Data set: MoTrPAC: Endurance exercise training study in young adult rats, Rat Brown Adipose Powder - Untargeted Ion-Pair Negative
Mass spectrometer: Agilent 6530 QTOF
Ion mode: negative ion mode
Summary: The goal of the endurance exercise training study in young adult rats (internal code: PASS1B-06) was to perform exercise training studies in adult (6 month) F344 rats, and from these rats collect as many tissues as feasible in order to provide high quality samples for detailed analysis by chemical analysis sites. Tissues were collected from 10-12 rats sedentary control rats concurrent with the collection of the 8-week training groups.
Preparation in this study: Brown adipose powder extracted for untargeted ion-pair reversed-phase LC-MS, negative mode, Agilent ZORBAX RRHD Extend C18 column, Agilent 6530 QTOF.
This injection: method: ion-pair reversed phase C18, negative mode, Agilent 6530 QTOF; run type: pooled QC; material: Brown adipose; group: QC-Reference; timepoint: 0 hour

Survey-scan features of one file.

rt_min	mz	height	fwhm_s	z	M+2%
15.46	313.167	2.4e3	10	-	-
15.46	417.223	2.3e3	6	-	-
15.48	848.579	4.6e3	4	1	-
15.48	315.232	2.8e3	4	-	-
15.48	677.455	2.6e3	5	-	-
15.48	511.139	1.9e3	4	-	-
15.48	656.475	1.8e3	5	-	-
15.48	279.232	1.8e3	6	-	-
15.50	509.148	2.9e3	5	-	-
15.50	494.213	2.6e3	5	-	-
15.51	439.274	6.8e3	5	-	-
15.53	854.253	8.0e3	5	1	-
15.53	939.230	5.9e3	6	1	-
15.53	1024.208	4.5e3	5	1	-
15.53	1194.161	3.6e3	5	-	-
15.55	389.309	7.7e3	61	-	-
15.55	691.216	6.5e3	5	1	-
15.55	231.944	5.8e3	35	-	-
15.55	483.300	5.4e3	5	-	-
15.55	861.171	3.7e3	5	1	-
15.55	1109.186	3.6e3	5	1	-
15.55	743.446	3.2e3	6	1	-
15.55	1031.125	3.1e3	5	-	-
15.55	681.324	2.0e3	6	-	-
15.55	654.363	2.0e3	6	-	-
15.55	518.287	1.9e3	6	-	-
15.56	606.239	7.3e3	6	1	-
15.56	776.193	5.2e3	5	1	-
15.56	946.148	4.3e3	6	-	-
15.56	527.327	2.9e3	5	1	-
15.56	1116.102	2.5e3	6	-	-
15.56	424.390	1.9e3	7	-	-
15.56	526.459	1.8e3	7	-	-
15.58	485.144	6.6e3	5	1	48
15.58	538.351	4.2e3	7	1	-
15.58	798.564	3.3e3	5	1	-
15.58	796.258	2.4e3	5	-	-
15.58	824.590	2.1e3	4	1	-
15.58	881.235	1.9e3	5	-	-
15.58	615.378	1.8e3	4	-	-
15.60	470.213	5.8e3	5	-	-
15.60	467.239	3.7e3	5	-	-
15.60	481.124	3.0e3	36	-	-
15.60	623.415	2.4e3	7	1	-
15.61	609.352	5.1e3	6	1	-
15.61	801.213	3.4e3	5	-	-
15.61	737.487	2.8e3	6	-	-
15.61	886.191	2.6e3	5	-	-
15.61	466.298	2.3e3	8	-	-
15.61	495.139	2.3e3	38	-	-
15.61	606.379	2.2e3	6	1	-
15.61	358.297	2.1e3	4	-	-
15.61	971.169	2.0e3	6	-	-
15.63	605.455	7.4e3	4	-	-
15.63	631.259	4.4e3	5	-	-
15.63	716.237	4.4e3	5	-	-
15.63	520.313	2.7e3	6	-	-
15.63	457.316	2.4e3	5	-	-
15.63	475.245	2.4e3	4	-	-
15.63	546.283	1.8e3	10	-	-
15.65	826.271	4.8e3	6	1	-
15.65	656.314	4.3e3	7	1	-
15.65	911.246	3.6e3	7	1	-
15.65	996.225	3.6e3	6	1	-
15.65	741.292	2.9e3	7	1	-
15.66	788.583	6.7e3	5	1	-
15.66	547.277	6.0e3	6	1	-
15.66	717.234	5.7e3	6	1	-
15.66	802.211	5.1e3	6	1	-
15.66	632.257	4.8e3	6	1	-
15.66	774.565	3.5e3	6	1	-
15.66	1057.144	3.3e3	5	-	-
15.66	887.188	3.0e3	6	-	-
15.66	972.166	2.9e3	6	1	-
15.66	545.283	2.8e3	39	-	-
15.66	1142.119	2.5e3	5	-	-
15.66	458.170	2.3e3	8	-	-
15.66	1166.178	2.1e3	6	1	-
15.68	965.682	3.4e3	4	1	-
15.68	528.217	3.4e3	6	-	-
15.68	531.192	3.4e3	6	-	-
15.68	534.167	3.3e3	6	-	-
15.68	745.461	3.2e3	4	-	-
15.68	379.158	2.8e3	5	-	-
15.68	595.320	2.8e3	6	-	-
15.68	751.412	2.4e3	4	1	-
15.68	1081.203	2.3e3	7	1	-
15.68	422.176	2.2e3	4	-	-
15.68	749.440	2.1e3	4	-	-
15.68	947.864	2.0e3	6	1	34
15.68	525.243	1.9e3	6	-	-
15.70	609.526	6.3e3	6	1	-
15.70	678.391	2.0e3	6	-	-
15.71	1122.995	3.5e3	31	1	-
15.71	821.034	2.4e3	31	-	-
15.73	631.471	5.7e3	5	1	-
15.73	736.057	2.9e3	32	-	-
15.73	416.283	2.2e3	5	-	-
15.75	384.312	3.0e3	6	-	-
15.75	566.102	3.0e3	36	-	-
15.75	802.597	2.0e3	7	-	-
15.75	387.286	2.0e3	4	-	-
15.76	480.311	6.2e3	5	1	-
15.76	540.367	5.4e3	7	-	-
15.76	883.252	2.7e3	5	-	-
15.76	798.275	2.6e3	7	1	-
15.76	496.228	2.5e3	5	-	-
15.76	852.611	2.5e3	4	-	-
15.76	628.319	2.2e3	7	1	-
15.76	511.160	2.2e3	5	-	-
15.76	713.297	2.1e3	7	-	-
15.76	642.305	2.1e3	15	-	-
15.76	805.439	1.9e3	5	1	-
15.76	552.085	1.8e3	25	-	-
15.78	494.299	5.1e3	56	-	-
15.78	621.334	2.9e3	5	-	-
15.78	409.266	2.0e3	5	-	-
15.80	1095.217	7.6e3	7	1	15
15.80	1180.194	6.5e3	7	1	-
15.80	580.117	2.9e3	31	1	-
15.80	667.356	2.9e3	6	-	-
15.81	352.210	2.6e3	6	-	-
15.81	349.236	2.5e3	6	-	-
15.81	465.320	2.3e3	8	-	-
15.81	472.248	1.8e3	8	-	-
15.83	750.072	2.3e3	31	-	-
15.83	990.989	2.0e3	9	-	-
15.85	953.041	3.5e3	32	-	-
15.85	665.094	3.1e3	27	1	-
15.86	566.382	3.7e3	7	1	-
15.86	1038.019	3.4e3	32	1	-
15.86	651.079	3.1e3	23	-	-
15.86	317.249	2.7e3	5	-	-
15.86	610.374	2.2e3	8	1	42
15.86	654.336	1.9e3	6	-	-
15.88	824.291	1.8e3	6	-	-
15.90	715.415	4.4e3	6	-	-
15.90	868.064	3.6e3	31	1	-
15.90	433.332	2.1e3	4	-	-
15.90	835.049	2.0e3	12	-	-
15.91	250.145	5.3e3	5	-	-
15.91	491.322	2.8e3	13	-	-
15.91	627.367	2.5e3	6	1	-
15.91	450.299	2.4e3	7	-	-
15.91	1039.230	1.9e3	24	-	-
15.93	387.251	6.6e3	5	-	-
15.93	552.351	5.8e3	6	1	-
15.93	390.226	5.8e3	5	1	-
15.93	316.921	5.6e3	37	-	-
15.93	574.332	2.0e3	7	-	-
15.93	390.001	1.8e3	20	-	-
15.95	905.198	6.9e3	5	1	-
15.95	990.175	5.7e3	5	-	-
15.95	1075.154	4.3e3	5	-	-
15.95	1160.130	4.2e3	4	-	-
15.98	562.358	5.1e3	7	1	-
15.98	562.312	4.7e3	6	1	-
15.98	1088.652	4.6e3	6	1	-
15.98	835.549	4.0e3	6	1	21
15.98	1173.626	3.5e3	5	1	-
15.98	828.613	2.2e3	10	-	-
16.00	834.533	4.3e3	5	-	-
16.00	848.549	2.7e3	8	-	-
16.00	749.359	2.4e3	8	1	-
16.00	437.268	2.0e3	9	-	-
16.00	820.519	1.8e3	13	1	-
16.01	508.341	6.0e3	7	1	-
16.01	568.362	5.2e3	6	-	-
16.01	752.332	3.3e3	9	-	-
16.01	126.988	2.5e3	79	-	-
16.01	1190.719	2.1e3	4	1	-
16.01	746.384	2.0e3	6	-	-
16.03	355.265	5.9e3	6	-	-
16.03	523.328	3.7e3	5	1	-
16.03	558.327	2.9e3	13	-	-
16.03	611.525	1.9e3	6	-	-
16.05	391.253	1.9e3	7	-	-
16.06	757.313	2.5e3	12	-	-
16.06	630.390	2.5e3	5	1	50
16.06	1056.819	2.4e3	5	1	-
16.06	948.554	2.2e3	5	-	-
16.06	1051.517	2.2e3	14	1	-
16.06	945.579	2.1e3	5	1	-
16.06	414.360	1.8e3	6	-	-
16.06	1136.497	1.7e3	17	1	-
16.08	425.189	6.5e3	6	1	-
16.08	811.679	6.2e3	5	1	-
16.08	618.434	5.6e3	6	1	-
16.08	504.217	2.8e3	7	-	-
16.08	501.244	2.5e3	6	1	-
16.08	434.171	2.5e3	7	1	45
16.08	697.462	2.4e3	4	1	-
16.08	700.437	2.2e3	4	-	-
16.08	507.191	2.2e3	6	-	-
16.11	612.346	6.9e3	6	1	-
16.11	549.344	6.2e3	6	1	14
16.11	611.369	6.1e3	6	-	-
16.11	608.395	3.5e3	6	1	-
16.11	634.321	2.8e3	6	-	-
16.16	537.489	7.3e3	6	1	-
